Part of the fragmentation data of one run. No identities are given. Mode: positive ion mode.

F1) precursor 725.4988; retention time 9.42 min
725.4980=1000, 722.4700=314, 722.7997=182, 722.1326=174
723.4789=143, 723.1346=87, 337.1038=64, 438.2870=45
723.7083=45, 409.2718=45, 380.2426=42, 389.2529=39
505.3345=38, 157.1065=37, 554.3817=32, 621.4189=32
447.2844=28, 525.3629=27, 388.8509=26, 563.3769=25
117.0914=24, 700.1002=24, 721.9865=24

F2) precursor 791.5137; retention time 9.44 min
758.0222=1000, 757.5187=977, 758.5227=501, 759.0266=182
791.5182=52, 756.5124=52, 759.5247=50

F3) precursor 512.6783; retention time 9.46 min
512.6768=1000, 90.9792=144, 184.8901=134, 322.8666=81
262.8647=71, 510.3492=70

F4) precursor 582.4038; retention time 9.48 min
582.4053=1000, 580.4104=37, 240.9211=31, 580.4552=27
330.8851=24, 348.9016=23, 267.1567=22, 580.3788=22
398.8797=17, 422.8297=14, 308.8992=13, 579.4302=12
312.8759=12, 580.9031=12, 280.9067=12

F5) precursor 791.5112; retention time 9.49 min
757.5194=1000, 758.0217=884, 758.5220=481, 756.5167=160
759.0236=157, 757.0137=101, 788.0469=94, 791.5228=78
787.5361=62, 759.5261=48, 789.5325=41, 788.5494=36

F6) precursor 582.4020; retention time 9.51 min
582.4032=1000, 240.9176=18, 579.4329=14, 580.4524=12
280.9106=12, 158.9635=10, 330.8847=10

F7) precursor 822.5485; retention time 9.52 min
822.5499=1000, 786.5395=228, 787.0419=150, 787.5391=79
337.1048=72, 788.0518=46, 819.0298=37, 819.6033=28
803.2253=27, 757.5150=26, 819.2772=24, 803.5600=22
117.0931=22, 808.0114=18, 802.8912=18, 226.9574=18
819.5123=17, 820.5688=17, 820.6324=16, 818.7686=15
693.4283=14, 793.5296=14, 758.5163=13, 756.5165=13
820.2112=13, 820.5317=11, 623.4101=11, 389.2529=11

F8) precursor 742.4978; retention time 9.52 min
742.4946=1000, 739.5256=50, 740.5715=40, 717.4754=36
739.4647=32, 739.5709=30, 740.5062=30, 738.5129=28
719.9813=25, 739.1348=24, 726.9633=23, 717.8099=21
175.1355=20, 505.3243=20, 727.4729=18, 727.7394=18
115.0746=18, 621.4202=17, 87.0461=17, 447.2888=17
389.2592=16, 704.9512=16, 719.4909=16, 738.7225=16
679.4468=15, 727.1992=15, 117.0910=15, 718.1570=14

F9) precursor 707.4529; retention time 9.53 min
707.4614=1000, 704.9531=694, 705.4578=692, 365.1368=653
705.2078=466, 705.7113=301, 226.9519=139, 643.4070=106
366.1328=97, 158.9648=94, 704.6874=86, 459.9326=79
703.9572=69, 704.4278=65, 240.9220=62, 398.8779=61
641.4094=61, 685.4517=60, 703.7117=59, 184.0783=57
642.4158=57

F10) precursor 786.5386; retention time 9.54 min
786.5402=1000, 757.5127=27, 758.0198=19, 117.0925=16
783.5807=15, 756.5096=12, 365.1350=12, 783.8688=12
505.3352=11, 784.5358=10, 784.5942=10, 447.2922=9
389.2493=9, 762.1731=9, 563.3776=8, 761.8348=7
175.1334=7, 785.0349=7, 761.4839=7, 757.0048=7
186.1248=6, 420.8532=6, 737.4982=5, 621.4221=5
718.4973=5, 784.2137=5

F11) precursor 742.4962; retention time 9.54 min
742.4964=1000, 740.5587=36, 719.9965=23, 719.4915=23
739.5555=21, 389.2542=20, 739.4608=19, 738.5117=19
727.2153=18, 117.0919=17, 717.8102=17, 705.7008=16
563.3765=14, 739.1207=12, 621.4124=12, 720.5024=12
705.2079=12, 727.4586=12, 505.3402=11, 427.3193=11
717.4586=10, 690.4702=10, 726.9796=9, 739.9672=9
261.1678=9, 337.0987=9, 717.0760=9, 503.3223=9

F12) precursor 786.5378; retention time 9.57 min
786.5399=1000, 621.4141=12, 563.3757=11, 447.2921=11
186.1258=8, 505.3313=8, 117.0925=8, 389.2537=7
365.1367=7, 679.4600=7, 157.1226=6, 737.5035=6
175.1334=6, 157.1044=5

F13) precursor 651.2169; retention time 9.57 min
337.1061=1000, 508.5090=302, 338.1078=223, 649.0903=149
648.7545=113, 509.5091=82, 649.4307=76

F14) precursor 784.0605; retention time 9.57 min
780.8362=1000, 780.4922=782, 447.2920=741, 389.2500=592
117.0924=522, 505.3354=501, 679.4597=495, 175.1332=480
781.1740=476, 563.3776=467, 621.4160=420, 186.1252=415
781.5168=396, 780.1597=380, 737.4979=366, 365.1359=327
157.1054=313, 233.1764=300, 331.2106=270, 215.1463=248
782.1866=223, 781.8480=204, 738.5092=192, 448.2943=187
244.1628=178, 717.5076=177, 445.2795=168, 99.0790=164

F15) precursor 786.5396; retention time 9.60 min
786.5388=1000, 447.2921=11, 505.3348=10, 117.0916=10
389.2516=9, 621.4186=8, 563.3780=8, 175.1337=7
737.4950=6

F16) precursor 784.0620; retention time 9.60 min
780.8359=1000, 447.2943=934, 781.1787=864, 389.2522=790
505.3350=723, 563.3796=712, 621.4178=669, 781.5161=614
679.4594=610, 780.4974=567, 117.0919=463, 186.1244=431
175.1344=414, 365.1359=389, 157.1030=308, 737.4973=296
622.4246=267, 233.1770=259, 781.8510=259, 331.2091=258
564.3736=241, 506.3362=240, 738.5095=233, 780.1711=229
313.2036=206, 371.2426=196, 680.4665=194, 157.1221=190

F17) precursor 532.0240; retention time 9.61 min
532.0255=1000, 226.9491=44, 529.3228=34, 530.3474=33
158.9640=31

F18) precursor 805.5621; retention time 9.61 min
803.2191=1000, 803.5544=724, 802.8854=678, 803.8903=384
447.2919=312, 389.2514=312, 117.0917=290, 505.3314=277
563.3792=274, 186.1268=245, 157.1050=180, 737.5076=180
175.1335=175, 233.1745=139, 621.4155=132, 679.4589=131
215.1467=106, 795.5406=104, 802.5090=103, 115.0759=93
738.5116=93, 781.1684=91, 622.4191=85, 313.2013=84
448.2963=81, 780.8427=78, 564.3854=77, 99.0807=73

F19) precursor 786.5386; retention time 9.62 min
786.5388=1000, 505.3342=9, 447.2946=9, 563.3757=8
389.2508=8, 621.4190=7, 679.4589=7, 117.0916=7
737.5021=6

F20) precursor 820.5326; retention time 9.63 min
786.5378=1000, 787.0407=901, 787.5422=558, 788.0447=179
788.5383=54, 785.5292=49

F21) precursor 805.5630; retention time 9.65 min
803.2224=1000, 803.5543=835, 802.8858=829, 803.8831=389
117.0913=360, 447.2917=337, 389.2495=319, 175.1341=307
505.3324=281, 737.5030=250, 621.4199=245, 186.1253=234
563.3718=232, 679.4569=193, 795.5452=167, 157.1053=166
233.1771=166, 331.2091=143, 622.4225=127, 157.1226=124
313.1978=113, 448.2918=105, 215.1457=103, 506.3362=92
564.3779=91, 680.4561=86, 561.3611=82, 796.5519=80

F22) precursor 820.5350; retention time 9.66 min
786.5398=1000, 787.0422=909, 787.5434=553, 788.0449=182
785.5325=89, 786.0355=48, 788.5466=45

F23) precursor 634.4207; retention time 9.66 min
226.9527=1000, 634.4130=396, 158.9652=258, 631.4058=105
211.0971=100, 495.4411=91, 90.9751=76, 631.8885=65
632.4000=63, 366.8605=57, 240.9202=55, 362.9225=53
610.0735=50

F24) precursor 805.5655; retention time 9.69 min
803.2229=1000, 803.5571=772, 802.8888=697, 803.8909=350
447.2958=220, 505.3378=166, 563.3755=165, 175.1329=155
737.5085=152, 117.0915=147, 389.2528=143, 621.4131=136
186.1257=115, 679.4594=114, 157.1045=111, 233.1774=105
115.0758=95, 331.2113=79, 680.4637=58, 448.3040=57
561.3611=57, 780.8453=57, 215.1459=53, 313.1966=53
772.0266=52, 429.2802=51, 795.5432=51, 564.3760=50

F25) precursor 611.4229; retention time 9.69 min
611.4242=1000, 226.9525=25, 608.4150=25, 609.3923=18
608.6721=15, 423.3616=13, 90.9769=12, 424.3648=12
337.0985=11, 609.6333=10, 609.7280=10, 322.8646=10
129.9874=9, 343.2217=9

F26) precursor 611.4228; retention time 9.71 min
611.4246=1000, 115.1111=13, 158.9646=13, 337.1065=12
608.4266=11, 609.5018=9, 226.9504=8, 609.6440=6

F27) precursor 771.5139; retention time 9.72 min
771.5156=1000, 226.9534=99, 362.9286=30, 505.3298=29
751.5053=24, 768.4893=24, 769.5267=24, 751.8314=23
158.9668=23, 414.2998=21, 752.1609=21, 337.1049=21
752.4930=21, 749.0126=20, 563.3734=17, 748.5198=17
117.0900=16, 725.8199=16, 725.4968=15, 621.4072=14
175.1351=13, 447.2910=13, 294.9368=12, 768.1680=12
90.9773=12, 679.4631=12, 751.0099=12, 769.1518=12

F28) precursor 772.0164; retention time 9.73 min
772.0168=1000, 226.9522=118, 770.4961=81, 362.9263=39
768.5016=35, 337.1062=35, 770.1530=31, 158.9656=29
414.3010=28, 751.8281=23, 749.0189=23, 769.5240=22
447.2892=21, 725.8258=21, 768.8525=21, 770.4237=19
751.4922=17, 769.0233=17, 725.4907=15, 749.5165=15
752.7174=15, 505.3349=15, 748.5069=14, 294.9398=14
117.0934=13, 679.4597=13, 621.4283=12, 563.3725=12

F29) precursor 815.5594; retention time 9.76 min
815.5610=1000, 389.2520=13, 117.0918=13, 447.2972=12
786.5395=12, 737.4996=9, 795.5331=9, 679.4561=8
563.3737=8, 621.4224=8, 505.3382=8, 787.0389=8
186.1259=5, 812.1976=5, 175.1359=5, 233.1799=5

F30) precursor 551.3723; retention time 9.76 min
551.3713=1000, 226.9602=39, 255.1665=35, 338.1079=29
435.2504=28, 481.3297=28, 207.1155=25

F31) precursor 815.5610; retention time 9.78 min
815.5604=1000, 679.4576=12, 621.4184=11, 447.2934=10
389.2509=10, 505.3358=9, 117.0919=9, 563.3743=9
337.1049=8, 186.1260=7, 737.5011=5

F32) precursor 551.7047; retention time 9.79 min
551.7050=1000, 218.9210=21, 435.2525=17, 240.9217=15
322.8708=14, 90.9779=13, 158.9640=13

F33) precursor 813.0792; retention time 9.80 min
447.2932=1000, 505.3355=938, 621.4171=808, 563.3776=722
389.2516=717, 679.4587=655, 186.1248=611, 117.0919=592
737.5008=550, 795.5386=469, 175.1340=458, 337.1058=440
157.1220=341, 680.4694=328, 157.1051=320, 233.1765=296
448.2980=295, 115.0756=281, 215.1476=275, 811.2697=267
564.3770=266, 506.3352=262, 99.0820=258, 313.2002=255
331.2102=253, 622.4206=253, 738.4958=214, 811.5341=208

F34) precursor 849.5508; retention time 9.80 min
815.5620=1000, 816.0632=826, 816.5618=548, 817.0655=173
817.5662=47, 815.0549=43, 814.5418=36

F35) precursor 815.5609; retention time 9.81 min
815.5603=1000, 447.2935=11, 505.3334=9, 679.4586=8
337.1044=8, 621.4179=8, 117.0910=8, 389.2499=7
563.3774=7, 175.1343=6, 186.1252=6

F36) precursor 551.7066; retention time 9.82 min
551.7057=1000, 505.3307=13, 158.9652=12, 389.2540=11
467.3077=9, 435.2472=7, 322.8714=7, 549.3843=6

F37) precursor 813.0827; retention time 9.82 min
447.2940=1000, 563.3763=944, 505.3326=767, 679.4626=764
621.4178=749, 389.2521=728, 117.0918=615, 337.1070=596
186.1255=528, 175.1346=509, 737.5009=491, 157.1048=401
795.5402=388, 233.1761=368, 622.4234=326, 680.4660=281
331.2103=281, 99.0815=238, 215.1483=233, 506.3356=230
796.5432=226, 157.1237=224, 390.2550=221, 564.3807=216
371.2390=193, 448.2986=192, 313.1999=188, 244.1664=173

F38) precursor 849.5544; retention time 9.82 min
815.5605=1000, 816.0632=933, 816.5641=486, 817.0671=198
817.5678=59, 815.0510=42, 814.5560=41

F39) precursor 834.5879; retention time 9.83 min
117.0916=1000, 447.2946=914, 563.3780=882, 621.4180=744
505.3328=690, 679.4591=689, 389.2529=686, 175.1337=618
233.1761=612, 157.1227=579, 157.1067=579, 737.4967=515
186.1260=505, 795.5424=372, 331.2129=370, 448.2982=337
215.1458=324, 226.9527=290, 390.2560=254, 564.3807=230
680.4642=222, 115.0757=217, 561.3604=215, 313.2011=214
796.5416=211, 503.3214=208, 99.0803=201, 371.2449=193

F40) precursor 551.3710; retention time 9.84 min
551.3713=1000, 389.2514=12, 337.1069=11, 505.3252=11
240.9196=10, 435.2549=9, 447.2923=7, 519.3467=7

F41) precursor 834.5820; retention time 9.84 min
447.2945=1000, 563.3768=746, 505.3329=717, 117.0919=713
389.2525=644, 175.1346=609, 621.4178=601, 679.4595=596
157.1044=500, 737.5018=487, 186.1256=420, 115.0774=325
233.1754=309, 795.5442=301, 390.2581=300, 226.9550=281
157.1224=258, 680.4655=245, 99.0813=225, 448.2943=223
622.4152=222, 313.2012=219, 331.2097=217, 244.1687=214
206.1410=201, 506.3351=195, 561.3615=174, 564.3762=169

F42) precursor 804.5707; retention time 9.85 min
802.8875=1000, 801.0402=497, 801.5438=235, 800.8669=177
800.5364=176, 447.2921=152, 505.3395=141, 801.1954=122
389.2548=111, 802.0436=108, 117.0920=104, 563.3789=97
175.1356=81, 737.5090=67, 679.4659=64, 738.5148=64
795.5464=58, 621.4241=54, 157.1220=51, 226.9541=51
233.1762=50, 186.1239=47, 331.2116=46, 157.1046=44
99.0809=44, 800.9747=42, 802.5287=42, 796.5474=42

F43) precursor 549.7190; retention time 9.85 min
337.1058=1000, 216.9235=569, 389.2487=569, 447.2928=389
158.9676=350, 547.3841=325, 505.3390=306, 435.2476=235
340.8757=233, 338.1088=226, 320.8656=194, 240.9181=187
142.9382=184, 409.2724=180

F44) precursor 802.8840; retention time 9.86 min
800.5340=1000, 801.0370=648, 802.8859=535, 800.1976=216
800.8667=177, 389.2523=112, 505.3366=110, 447.2922=106
679.4618=86, 801.1996=81, 621.4132=80, 737.5016=70
117.0912=68, 186.1270=65, 331.2118=58, 226.9515=57
795.5458=55, 563.3755=53, 738.5033=52, 115.0758=48
157.1073=47, 233.1771=47, 157.1219=46, 175.1362=46
799.5027=45, 448.2978=41, 799.8264=41, 767.2556=34

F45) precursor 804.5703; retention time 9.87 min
802.8881=1000, 801.0385=601, 801.5399=511, 800.5367=274
802.0429=202, 800.8636=122, 801.1931=96, 389.2508=93
447.2947=92, 804.5613=88, 505.3328=87, 563.3781=85
117.0916=83, 679.4667=78, 802.5475=76, 175.1355=74
785.5215=66, 737.4999=59, 621.4150=57, 233.1731=49
115.0756=49, 331.2094=49, 795.5419=48, 186.1250=41
226.9539=37, 767.5019=36, 506.3379=36, 786.1897=34

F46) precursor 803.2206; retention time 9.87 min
800.5358=1000, 801.0389=638, 803.2215=614, 801.5417=382
800.1937=169, 800.8638=152, 447.2933=90, 389.2512=70
505.3357=63, 175.1353=62, 737.4968=54, 801.1992=53
226.9516=52, 563.3785=52, 157.1042=44, 186.1263=43
621.4185=40, 679.4623=38, 117.0908=35, 800.0291=33
157.1256=31

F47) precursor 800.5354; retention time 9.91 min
800.5353=1000, 505.3291=43, 447.2948=32, 226.9556=27
737.5055=25, 679.4600=24, 797.5215=23, 621.4196=22
795.5295=22, 175.1344=20, 389.2518=19, 525.3529=18
797.8351=18, 797.1752=17, 496.3288=16, 778.0376=16
117.0907=15, 563.3779=15, 469.3327=14, 780.0423=14
796.5507=14, 99.0823=14, 157.1233=12, 496.8322=12
564.3823=12, 186.1275=12, 443.3115=12, 554.3743=12

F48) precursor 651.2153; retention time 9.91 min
337.1054=1000, 649.4739=498, 338.1082=203, 648.4255=61
562.4449=59, 407.2524=50, 509.4560=40, 421.2668=39
648.7686=37

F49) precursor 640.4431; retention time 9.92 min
640.4443=1000, 638.7466=24, 638.0905=12, 614.0641=11
638.4244=11, 173.1550=10, 443.3077=9, 636.9421=9
637.4409=9, 638.9172=8, 324.2023=8, 158.9654=8
603.4299=8, 390.8563=7, 224.0663=7, 226.9510=7
388.8480=7, 444.3166=6, 340.8804=6, 601.4185=6
615.0821=6, 115.1169=6, 637.9372=6

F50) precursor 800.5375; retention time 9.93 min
800.5346=1000, 226.9528=26, 797.1669=20, 797.4872=19
777.5461=18, 117.0911=18, 389.2499=17, 625.4119=16
447.2906=16, 679.4499=16, 505.3362=15, 467.3077=15
496.3377=14, 797.8140=14, 798.1767=14, 796.8400=13
796.5413=13, 737.5122=13, 506.3414=11, 563.3767=11
798.5349=11, 443.3077=10, 101.0598=10, 87.0435=10
680.4567=9, 365.1350=9

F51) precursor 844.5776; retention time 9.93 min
844.5798=1000, 815.5591=211, 816.0606=106, 841.9118=81
816.5617=41, 842.2468=41, 842.5785=31, 841.5660=30
841.2032=29, 814.5488=20, 563.3796=13, 840.8625=13
621.4145=12, 505.3326=11, 679.4589=11, 738.5045=11
186.1272=10, 175.1338=10, 226.9538=9, 842.9428=9
737.4993=9, 819.8675=9, 233.1708=9, 800.5262=8
117.0942=8, 447.2866=8, 825.5324=8, 817.0698=7

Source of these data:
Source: Homo sapiens
Acquired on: impact
Preparation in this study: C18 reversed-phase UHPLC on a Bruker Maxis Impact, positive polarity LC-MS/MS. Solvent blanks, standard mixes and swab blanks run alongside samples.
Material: Stool
Method: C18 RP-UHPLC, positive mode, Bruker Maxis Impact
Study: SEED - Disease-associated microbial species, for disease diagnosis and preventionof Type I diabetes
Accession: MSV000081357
